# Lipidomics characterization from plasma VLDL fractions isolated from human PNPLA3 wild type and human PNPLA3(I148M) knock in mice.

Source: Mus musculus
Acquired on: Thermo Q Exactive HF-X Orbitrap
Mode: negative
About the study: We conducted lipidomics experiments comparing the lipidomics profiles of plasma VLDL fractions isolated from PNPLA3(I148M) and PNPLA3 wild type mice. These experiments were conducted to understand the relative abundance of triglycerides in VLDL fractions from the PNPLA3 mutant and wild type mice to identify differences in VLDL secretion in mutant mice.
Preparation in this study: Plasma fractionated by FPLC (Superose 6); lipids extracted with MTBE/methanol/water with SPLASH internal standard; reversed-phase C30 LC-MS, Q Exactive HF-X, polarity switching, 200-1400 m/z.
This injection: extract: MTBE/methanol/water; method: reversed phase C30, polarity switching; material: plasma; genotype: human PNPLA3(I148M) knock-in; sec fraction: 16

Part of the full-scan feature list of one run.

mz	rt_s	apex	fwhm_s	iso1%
249.006	9	1.9e5	19	-
247.796	13	6.6e4	17	-
249.964	13	4.5e4	7	-
281.084	14	4.8e4	14	-
552.942	14	4.7e4	13	-
224.872	17	8.9e4	24	-
249.117	17	6.2e4	28	-
248.949	19	1.3e5	9	-
248.945	20	1.9e5	31	-
239.903	20	4.6e4	8	-
343.995	20	4.6e4	35	-
335.892	21	4.5e4	9	-
225.897	22	1.7e5	5	-
352.854	22	1.0e5	6	-
312.043	23	6.0e4	49	-
424.888	23	5.1e4	7	-
554.874	25	4.8e4	10	-
265.072	26	5.4e4	23	-
303.914	29	1.3e5	7	-
250.981	29	7.7e4	15	-
552.942	29	5.1e4	11	-
210.884	30	1.6e5	6	-
248.949	30	1.3e5	17	-
212.882	30	1.1e5	6	-
209.926	30	5.5e4	10	-
562.874	31	1.3e5	36	-
249.964	31	4.7e4	7	-
458.894	32	5.6e4	43	-
514.894	33	5.4e4	24	-
230.041	33	4.2e4	13	-
247.105	36	5.1e4	21	-
508.894	36	4.8e4	11	-
244.055	36	4.5e4	13	-
248.829	36	6.8e4	25	-
249.050	37	2.3e5	13	-
239.067	37	5.9e4	12	-
200.919	37	5.2e4	25	-
550.881	38	5.1e4	21	-
223.798	39	4.2e4	7	-
348.858	40	4.6e4	5	-
346.997	41	5.2e4	13	-
204.956	42	4.6e4	22	-
224.803	42	4.5e4	9	-
568.893	43	4.8e4	25	-
239.903	43	4.4e4	11	-
236.929	44	6.9e4	4	-
604.852	45	8.1e4	44	-
212.979	45	5.2e4	49	-
224.868	46	7.4e4	6	-
304.915	46	5.4e4	21	-
224.866	47	9.8e4	24	-
446.906	47	6.6e4	13	-
247.105	48	4.2e4	10	-
316.961	50	4.4e4	11	-
275.100	51	6.9e4	16	-
339.904	53	7.5e4	37	-
424.888	53	6.8e4	27	-
229.998	53	5.0e4	14	-
337.906	55	1.7e5	45	-
281.084	55	5.7e4	6	-
265.072	55	5.5e4	25	-
223.798	55	4.8e4	6	-
550.944	55	4.7e4	9	-
314.909	56	2.0e5	31	-
248.937	56	1.0e5	16	-
248.831	56	6.6e4	7	-
250.159	57	6.8e4	35	-
301.523	58	5.8e4	5	-
262.989	59	5.4e4	12	-
224.862	60	1.6e5	9	-
223.839	60	1.5e5	4	-
213.873	60	1.3e5	4	-
268.801	60	8.2e4	4	-
514.922	60	8.1e4	42	-
249.120	60	7.5e4	19	-
227.989	60	5.7e4	9	-
231.917	61	1.6e5	4	-
225.897	61	1.6e5	6	-
307.898	61	1.6e5	5	-
349.945	61	1.5e5	4	-
298.943	61	1.4e5	10	-
218.965	61	1.2e5	5	-
269.844	61	1.1e5	4	-
212.911	61	1.1e5	5	-
296.890	61	1.0e5	7	-
316.948	61	1.4e5	13	-
241.994	61	1.4e5	4	-
460.910	61	1.4e5	12	-
306.919	61	1.2e5	13	-
526.835	61	8.7e4	11	-
298.888	61	6.7e4	8	-
364.878	61	6.0e4	10	-
248.949	62	1.0e5	7	-
222.878	62	8.2e4	5	-
512.881	62	6.0e4	11	-
533.908	62	5.3e4	4	-
460.893	62	4.4e4	12	-
510.883	63	1.3e5	13	-
496.868	63	1.2e5	13	-
458.913	63	1.0e5	13	-
462.907	63	7.4e4	14	-
225.017	63	7.1e4	6	-
208.073	63	7.0e4	19	-
546.843	63	5.5e4	11	-
508.888	64	1.3e5	15	-
494.871	65	1.6e5	16	-
442.895	65	8.5e4	6	-
224.865	66	8.6e4	5	-
476.923	66	5.4e4	9	-
432.865	66	4.9e4	9	-
542.849	67	8.8e4	19	-
550.880	67	6.8e4	37	-
241.144	67	6.8e4	12	-
284.114	67	6.7e4	9	-
247.105	67	5.8e4	6	-
227.093	67	4.8e4	8	-
239.092	68	2.1e5	10	-
246.906	68	1.7e5	14	-
528.832	68	1.3e5	13	-
492.874	68	1.2e5	14	-
530.830	68	9.9e4	15	-
498.866	68	6.9e4	13	-
578.870	68	6.8e4	10	-
474.926	68	5.8e4	19	-
244.908	69	1.9e5	13	-
228.160	69	7.1e4	10	-
456.898	69	6.0e4	69	-
211.097	70	2.2e5	10	-
248.940	70	2.2e5	26	-
411.161	70	1.3e5	14	-
299.027	70	7.1e4	10	-
269.140	70	6.3e4	5	-
247.796	70	6.1e4	48	-
517.203	70	5.9e4	11	-
219.845	70	5.4e4	8	-
534.932	70	4.5e4	15	-
447.135	71	2.3e5	8	19
238.072	71	9.2e4	5	-
237.076	71	6.6e4	11	-
333.114	71	6.3e4	10	-
212.979	71	5.2e4	39	-
644.961	71	4.9e4	5	-
398.191	71	4.6e4	9	-
624.859	71	4.5e4	17	-
209.154	72	6.7e4	17	-
221.082	72	6.0e4	14	-
249.964	72	5.7e4	10	-
252.012	72	4.7e4	7	-
267.068	72	4.4e4	8	-
226.801	72	4.1e4	9	-
514.894	73	4.6e4	6	-
280.090	73	4.4e4	13	-
267.848	74	7.4e4	14	-
844.947	74	5.2e4	17	-
261.135	75	4.6e4	7	-
213.056	76	1.4e5	7	-
253.145	76	1.0e5	13	-
295.155	76	9.2e4	18	-
324.969	76	5.2e4	9	-
523.101	76	5.0e4	8	-
610.842	76	4.3e4	22	-
248.831	77	5.6e4	16	-
582.908	77	4.8e4	15	-
201.113	78	1.6e5	7	-
552.943	78	4.6e4	7	-
538.973	79	1.7e5	7	-
322.971	79	7.0e4	7	-
297.985	79	5.7e4	19	-
249.964	79	4.8e4	9	-
486.952	80	5.4e4	24	-
333.077	82	1.2e5	9	-
224.862	82	9.9e4	22	-
221.801	82	6.5e4	59	-
275.100	82	6.1e4	22	-
224.803	83	6.3e4	89	-
343.995	83	4.8e4	20	-
249.003	84	2.1e5	35	-
309.171	84	1.9e5	10	24
281.084	84	1.1e5	33	-
221.154	84	7.4e4	8	-
249.117	84	6.9e4	37	-
550.945	84	6.2e4	33	-
251.092	84	6.1e4	28	-
249.963	84	5.2e4	10	-
235.170	84	5.1e4	5	-
492.856	84	4.7e4	4	-
247.106	84	4.1e4	6	-
215.051	85	7.7e4	6	-
431.184	85	4.5e4	6	-
236.105	86	1.0e5	10	-
249.010	86	9.4e4	9	-
261.121	86	5.8e4	27	-
347.876	87	5.5e4	55	-
225.795	87	5.5e4	33	-
523.102	88	1.7e5	9	38
317.082	88	1.1e5	9	-
455.114	89	4.7e4	8	-
325.054	90	6.8e4	5	-
282.098	91	9.5e4	8	-
224.860	92	9.4e4	10	-
